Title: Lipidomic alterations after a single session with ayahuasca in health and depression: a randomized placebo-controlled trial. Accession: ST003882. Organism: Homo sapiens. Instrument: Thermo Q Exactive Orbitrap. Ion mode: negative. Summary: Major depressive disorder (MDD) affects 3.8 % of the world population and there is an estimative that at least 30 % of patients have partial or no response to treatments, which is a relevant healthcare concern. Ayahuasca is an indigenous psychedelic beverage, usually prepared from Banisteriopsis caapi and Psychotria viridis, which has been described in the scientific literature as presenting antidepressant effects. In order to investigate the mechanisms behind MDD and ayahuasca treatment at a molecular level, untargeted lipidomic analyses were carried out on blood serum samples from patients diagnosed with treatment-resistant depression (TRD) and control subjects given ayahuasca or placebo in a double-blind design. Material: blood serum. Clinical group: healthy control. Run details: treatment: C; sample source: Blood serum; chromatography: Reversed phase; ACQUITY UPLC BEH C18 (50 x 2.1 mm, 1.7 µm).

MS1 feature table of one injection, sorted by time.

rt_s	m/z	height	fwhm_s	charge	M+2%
643	550.8398	3.0e5	9	-	-
643	478.9855	2.7e5	25	-	-
643	201.0768	2.6e5	11	-	-
643	290.8836	2.6e5	16	-	-
643	174.9924	2.3e5	8	-	-
643	183.1026	2.2e5	15	-	-
643	469.3114	1.9e5	6	-	-
644	705.6760	4.4e5	11	-	-
644	418.9676	4.0e5	50	-	-
644	487.2902	3.1e5	12	-	-
645	291.0076	4.3e5	38	-	-
645	377.9669	2.5e5	7	-	-
645	194.9885	2.4e5	6	-	-
645	140.9723	2.4e5	57	-	-
645	360.0167	2.3e5	12	-	-
645	875.3012	3.3e5	19	-	-
646	706.6791	2.8e5	6	-	-
646	319.0337	2.1e5	9	-	-
647	141.0216	4.3e5	52	-	-
647	459.3273	3.2e5	23	-	-
647	416.9417	2.9e5	34	-	-
647	327.2540	2.7e5	6	-	-
647	314.9804	2.7e5	9	-	-
647	345.2282	2.3e5	6	-	-
647	318.0368	3.4e5	19	-	-
647	874.3037	3.3e5	10	-	-
647	350.9477	3.2e5	33	-	-
647	156.9983	2.4e5	8	-	-
647	141.0242	2.0e5	9	-	-
648	749.7022	3.3e5	9	-	-
648	252.9787	3.0e5	27	-	-
648	535.3861	1.8e5	4	-	-
649	203.9826	4.5e5	33	-	-
649	509.3579	4.2e5	6	-	-
649	428.9152	4.1e5	51	-	-
649	365.0318	3.5e5	43	-	-
649	369.3012	2.8e5	3	-	-
649	813.3359	2.6e5	6	-	-
649	401.9991	2.5e5	6	-	-
649	287.1501	2.3e5	6	-	-
649	403.2336	2.3e5	11	-	-
650	389.0765	3.0e5	18	-	-
650	275.0263	2.4e5	21	-	-
650	254.9065	2.3e5	6	-	-
650	373.0104	2.3e5	13	-	-
650	556.8564	2.3e5	6	-	-
650	389.2184	2.2e5	10	-	-
650	243.1601	2.1e5	8	-	-
650	257.0519	3.9e5	71	-	-
650	549.5254	3.2e5	38	-	-
650	227.1653	2.6e5	13	-	-
650	229.1443	2.3e5	4	-	-
651	437.0259	2.4e5	15	-	-
651	203.9907	1.9e5	6	-	-
652	759.4030	3.4e5	18	-	-
652	371.1711	3.4e5	9	-	-
652	334.9929	3.3e5	25	-	-
652	738.5083	2.8e5	6	-	-
652	328.8846	2.4e5	12	-	-
652	255.1238	2.4e5	10	-	-
652	480.3249	2.2e5	4	-	-
652	312.9732	1.9e5	4	-	-
652	285.2708	2.5e5	16	-	-
652	803.7494	2.4e5	9	-	-
652	325.2385	2.1e5	6	-	-
652	104.3034	1.9e5	11	-	-
653	494.5024	4.3e5	10	-	-
653	183.0330	3.3e5	11	-	-
653	760.4044	3.0e5	7	-	-
653	317.1969	2.9e5	14	-	-
653	294.8885	2.3e5	6	-	-
653	101.0608	2.2e5	10	-	-
653	203.9999	2.2e5	6	-	-
653	116.9286	2.1e5	11	-	-
653	197.0438	2.0e5	11	-	-
654	187.0976	3.2e5	21	-	-
654	748.7272	2.8e5	6	-	-
654	747.7232	3.4e5	10	-	-
654	508.5181	3.3e5	12	-	-
654	621.0017	2.3e5	6	-	-
654	345.1918	2.2e5	15	-	-
655	141.0114	4.2e5	16	-	-
655	549.3649	3.2e5	12	-	-
655	299.1864	2.2e5	7	-	-
655	383.2802	1.7e5	4	-	-
656	791.7497	3.0e5	6	-	-
656	202.9969	2.6e5	21	-	-
656	192.1394	2.3e5	10	-	-
657	306.0267	3.5e5	40	-	-
657	529.4624	3.3e5	4	-	-
657	301.0108	2.8e5	37	-	-
657	459.2603	2.6e5	12	-	-
657	689.6819	2.4e5	9	-	-
657	217.0881	2.7e5	54	-	-
657	264.1604	2.3e5	6	-	-
657	289.1295	2.2e5	10	-	-
657	141.0618	2.1e5	4	-	-
657	417.3408	1.7e5	7	-	-
658	186.1136	3.0e5	18	-	-
658	440.9495	2.8e5	33	-	-
658	216.9888	2.8e5	21	-	-
659	193.9620	2.5e5	10	-	-
659	437.4365	4.5e5	17	-	-
659	952.8273	4.0e5	4	-	-
659	429.2494	2.3e5	7	-	-
659	403.2700	2.3e5	6	-	-
659	391.1976	1.6e5	8	-	-
660	925.8096	3.4e5	5	-	-
660	285.1345	2.5e5	8	-	-
660	298.2469	2.1e5	8	-	-
660	661.5260	2.0e5	7	-	-
661	680.6199	3.2e5	4	-	-
661	323.2207	3.1e5	33	-	-
661	419.2654	2.3e5	6	-	-
661	203.0296	2.2e5	7	-	-
661	287.1866	2.0e5	7	-	-
661	129.0194	1.8e5	11	-	-
662	371.2076	2.8e5	23	-	-
662	226.1449	2.4e5	6	-	-
662	338.2393	2.3e5	9	-	-
662	351.2208	4.5e5	87	-	-
662	950.8584	3.3e5	6	-	-
662	365.0319	3.0e5	15	-	-
662	301.1294	2.7e5	21	-	-
663	789.7699	3.3e5	11	-	-
663	183.1025	3.0e5	16	-	-
663	345.1919	2.6e5	8	-	-
663	217.0878	2.4e5	15	-	-
663	216.9889	2.3e5	4	-	-
664	431.2286	4.0e5	18	-	-
664	411.3483	2.7e5	6	-	-
664	503.2864	2.5e5	12	-	-
664	833.7965	2.2e5	6	-	-
664	471.2603	2.1e5	4	-	-
664	141.0122	3.2e5	12	-	-
664	309.1741	2.5e5	3	-	-
664	660.5525	2.3e5	12	-	-
664	360.0171	2.1e5	7	-	-
664	153.0921	2.1e5	6	-	-
664	266.1515	2.1e5	4	-	-
664	257.2123	1.8e5	3	-	-
665	248.0799	2.5e5	9	-	-
665	341.2331	2.3e5	9	-	-
665	373.2232	2.2e5	9	-	-
666	194.9887	2.8e5	14	-	-
666	269.1397	2.7e5	9	-	-
666	150.0018	2.5e5	11	-	-
666	202.0296	2.5e5	5	-	-
666	461.2397	2.5e5	11	-	-
666	456.9348	2.5e5	16	-	-
666	270.2522	2.3e5	11	-	-
666	151.0400	2.2e5	11	-	-
667	714.5079	4.6e5	11	-	-
667	155.1078	3.1e5	9	-	-
667	853.5363	2.9e5	14	-	-
667	487.2904	2.7e5	13	-	-
667	200.1737	2.7e5	6	-	-
667	338.2395	2.6e5	6	-	-
667	387.1662	2.2e5	4	-	-
668	1003.5527	4.2e5	20	1	-
668	840.5758	3.8e5	34	-	-
668	422.3024	2.7e5	11	-	-
669	301.0106	3.0e5	33	-	-
669	877.5304	3.9e5	15	-	-
669	517.3015	2.5e5	30	-	-
669	389.2904	2.3e5	6	-	-
670	643.5547	3.6e5	21	-	-
670	129.0193	3.0e5	10	-	-
670	192.1394	3.0e5	13	-	-
670	951.5638	2.8e5	16	-	-
670	116.9284	2.5e5	4	-	-
671	760.7633	4.3e5	9	-	-
671	229.1443	2.7e5	15	-	-
671	475.1748	2.6e5	11	-	-
671	212.1291	2.2e5	6	-	-
672	469.0292	3.4e5	84	-	-
672	100.9336	2.5e5	4	-	-
672	287.0444	2.5e5	7	-	-
672	141.0615	2.0e5	16	-	-
672	839.5744	4.4e5	20	-	-
672	141.0226	4.2e5	50	-	-
672	289.1295	3.2e5	12	-	-
672	1075.5923	3.0e5	12	-	-
672	882.6241	2.7e5	12	-	-
672	135.0451	2.5e5	17	-	-
672	471.2601	2.4e5	11	-	-
672	319.1763	2.2e5	11	-	-
672	173.1183	2.2e5	7	-	-
672	367.2854	2.0e5	4	-	-
673	470.2791	4.1e5	46	-	-
673	306.0266	2.9e5	9	-	-
673	1043.5297	2.5e5	9	-	-
673	419.2395	2.5e5	7	-	-
673	465.9862	2.4e5	5	-	-
673	216.9174	2.3e5	19	-	-
673	102.8505	1.9e5	4	-	-
674	300.0808	3.9e5	28	-	-
674	592.6122	3.5e5	7	-	-
674	313.1748	2.3e5	4	-	-
674	869.6105	2.1e5	6	-	-
674	347.1711	3.1e5	21	-	-
674	1076.5938	2.7e5	9	-	-
674	489.1906	2.6e5	6	-	-
674	561.3271	2.2e5	6	-	-
674	585.3303	2.0e5	5	-	-
675	479.4834	4.0e5	20	-	-
675	1003.6060	3.0e5	13	-	-
675	266.1514	2.9e5	8	-	-
675	329.2334	2.4e5	4	-	-
676	961.5513	4.5e5	20	1	-
676	445.2438	4.1e5	14	-	-
676	977.9212	2.9e5	18	-	-
676	447.2235	2.6e5	18	-	-
676	294.1793	2.5e5	4	-	-
676	257.2122	2.3e5	6	-	-
676	102.8506	1.9e5	3	-	-
677	747.5820	4.2e5	16	-	-
677	362.9818	3.9e5	32	-	-
677	801.5524	3.8e5	11	-	-
677	898.6109	3.7e5	9	-	-
677	881.6215	3.5e5	14	-	-
677	159.1024	2.2e5	9	-	-
677	358.9619	3.8e5	34	-	-
677	1111.5683	2.8e5	5	-	-
677	843.5921	2.6e5	6	-	-
677	448.9968	2.3e5	22	-	-
678	301.2022	3.0e5	9	-	-
678	306.0265	2.9e5	18	-	-
678	453.3950	2.5e5	8	-	-
678	555.3025	1.9e5	6	-	-
678	102.8509	1.9e5	5	-	-
679	213.1133	2.7e5	11	-	-
679	187.1339	2.6e5	5	-	-
679	749.5309	2.6e5	5	-	-
679	443.2287	2.1e5	8	-	-
679	445.2083	2.3e5	10	-	-
680	297.0081	2.6e5	11	-	-
680	387.1662	2.5e5	4	-	-
680	321.1554	2.4e5	7	-	-
681	280.9788	3.8e5	65	-	-
681	377.9667	2.7e5	32	-	-
681	369.1915	2.4e5	6	-	-
681	483.1733	2.3e5	7	-	-
681	389.2906	1.7e5	4	-	-
681	315.2540	1.7e5	6	-	-
682	203.9999	2.6e5	9	-	-
682	125.0971	2.3e5	6	-	-
682	953.6607	2.2e5	7	-	-
682	475.2912	2.1e5	7	-	-
682	343.2123	1.9e5	4	-	-
682	717.5902	4.6e5	21	-	-
682	843.8533	4.6e5	7	1	-
682	338.2395	3.7e5	82	-	-
682	447.2713	3.2e5	19	-	-
682	971.8328	3.1e5	4	-	-
682	900.5947	2.4e5	6	-	-
684	141.0112	3.6e5	42	-	-
684	299.2227	2.6e5	15	-	-
684	457.2806	2.2e5	4	-	-
686	521.5302	4.1e5	11	-	-
686	101.0608	2.3e5	10	-	-
686	341.2228	2.2e5	12	-	-
687	217.0137	4.2e5	15	-	-
687	350.9477	3.6e5	59	-	-
687	885.9006	2.9e5	6	-	-
687	211.0976	2.2e5	6	-	-
687	465.9866	2.2e5	11	-	-
687	319.1399	2.7e5	15	-	-
688	173.0041	3.3e5	37	-	-
688	144.1110	2.8e5	30	-	-
688	475.1746	2.6e5	29	-	-
688	283.2279	1.8e5	10	-	-
688	197.1183	1.8e5	11	-	-
689	535.5459	3.8e5	13	-	-
689	669.2958	2.8e5	7	-	-
689	477.3253	2.7e5	12	-	-
689	616.3260	2.5e5	11	-	-
689	383.1434	2.5e5	15	-	-
689	485.3080	2.4e5	12	-	-
689	509.3557	2.4e5	6	-	-
689	477.2702	2.4e5	6	-	-
689	143.0348	2.3e5	7	-	-
689	355.2855	2.2e5	6	-	-
689	199.0527	2.1e5	9	-	-
689	297.1705	2.1e5	10	-	-
689	234.9757	2.0e5	7	-	-
689	561.2894	1.9e5	5	-	-
689	283.1182	1.8e5	6	-	-
689	255.0876	1.8e5	4	-	-
689	643.5544	3.9e5	94	-	-
689	621.0011	3.0e5	62	-	-
689	357.1558	2.1e5	12	-	-
689	311.1499	1.9e5	5	-	-
689	395.1837	1.9e5	6	-	-
690	170.9112	2.4e5	16	-	-
690	432.9508	2.0e5	5	-	-
690	111.0452	1.7e5	5	-	-
691	703.7335	4.5e5	7	-	-
691	276.9587	3.5e5	84	-	-
691	353.3061	2.5e5	11	-	-
691	291.1449	2.1e5	10	-	-
691	209.0671	1.9e5	14	-	-
692	340.2938	2.7e5	6	-	-
692	125.9947	2.4e5	11	-	-
692	159.1025	1.9e5	14	-	-
692	140.9722	1.7e5	4	-	-
692	108.9964	1.7e5	4	-	-
692	349.1424	2.2e5	6	-	-
692	455.2055	2.1e5	7	-	-
692	383.3166	2.1e5	4	-	-
692	501.3069	2.0e5	14	-	-
692	483.1734	1.8e5	7	-	-
692	381.1684	1.7e5	9	-	-
693	320.1098	2.2e5	15	-	-
693	325.1657	1.9e5	11	-	-
694	243.1965	2.1e5	9	-	-
694	234.9756	1.8e5	4	-	-
694	335.1267	1.8e5	7	-	-
694	217.0878	1.7e5	14	-	-
694	217.0138	3.9e5	30	-	-
694	253.1434	3.4e5	78	-	-
694	318.9953	2.5e5	11	-	-
694	187.0612	1.6e5	6	-	-
695	309.2050	4.1e5	106	-	-
695	141.0123	3.3e5	33	-	-
695	847.6519	3.3e5	14	1	-
695	214.1531	2.0e5	18	-	-
695	214.1086	1.9e5	6	-	-
696	391.1975	3.4e5	101	-	-
696	745.7805	3.3e5	7	-	-
696	343.1397	2.8e5	16	-	-
696	351.2518	2.6e5	52	-	-
696	269.1029	2.0e5	7	-	-
696	545.3329	1.9e5	8	-	-
696	295.0952	1.7e5	7	-	-
696	515.2832	1.6e5	9	-	-
697	759.7961	3.6e5	8	-	-
697	409.4048	3.4e5	39	-	-
697	178.9782	1.9e5	7	-	-
697	439.3790	1.6e5	5	-	-
697	371.2439	1.6e5	7	-	-
697	337.2049	2.5e5	11	-	-
697	150.0018	2.2e5	17	-	-
697	257.2395	2.0e5	12	-	-
698	341.2064	2.1e5	4	-	-
699	341.1604	2.9e5	20	-	-
699	760.7987	2.3e5	6	-	-
699	311.1498	2.1e5	6	-	-
699	203.9999	2.7e5	10	-	-
699	320.1099	2.3e5	13	-	-
700	494.2243	2.5e5	10	-	-
700	1163.8938	2.3e5	11	-	-
700	353.3062	2.1e5	4	-	-
700	391.2334	2.0e5	10	-	-
700	517.2650	1.8e5	5	-	-
701	125.0431	3.0e5	50	-	-
701	465.9864	2.8e5	6	-	-
701	243.0874	2.4e5	11	-	-
701	440.9648	2.2e5	10	-	-
701	438.1982	2.1e5	7	-	-
701	353.2158	2.0e5	21	-	-
702	787.8274	3.7e5	6	-	-
702	531.3171	3.3e5	50	-	-
702	194.9887	2.3e5	13	-	-
702	198.9756	2.1e5	8	-	-
702	211.0976	2.1e5	5	-	-
702	187.0098	2.6e5	9	-	-
702	306.0265	2.5e5	6	-	-
702	419.2397	2.4e5	8	-	-
702	341.2228	2.0e5	4	-	-
702	261.1707	1.9e5	11	-	-
703	287.1864	4.2e5	97	-	-
703	283.2281	2.7e5	7	-	-
703	126.9050	2.5e5	11	-	-
703	427.3064	2.1e5	6	-	-
703	145.0869	2.0e5	6	-	-
704	801.8418	3.9e5	6	-	-
704	408.1895	3.7e5	82	-	-
704	340.2937	3.2e5	58	-	-
704	523.2557	3.1e5	15	-	-
704	447.2710	2.9e5	25	-	-
704	479.3227	2.7e5	11	-	-
704	541.3230	2.4e5	6	-	-
704	357.1557	3.5e5	55	-	-
704	457.2807	3.3e5	37	-	-
704	283.1186	2.9e5	12	-	-
704	418.2154	2.8e5	17	-	-
704	383.1438	2.7e5	19	-	-
704	790.5384	2.7e5	11	-	-
704	413.3269	2.1e5	9	-	-
705	425.3273	3.6e5	82	-	-
705	495.4418	3.5e5	58	-	-
705	150.0018	2.8e5	16	-	-
705	668.6023	2.8e5	32	-	-
705	489.1910	2.7e5	27	-	-
705	321.1111	2.5e5	11	-	-
705	253.1073	2.5e5	18	-	-
705	208.0155	2.3e5	27	-	-
705	419.1918	2.1e5	7	-	-
705	282.2522	2.1e5	6	-	-
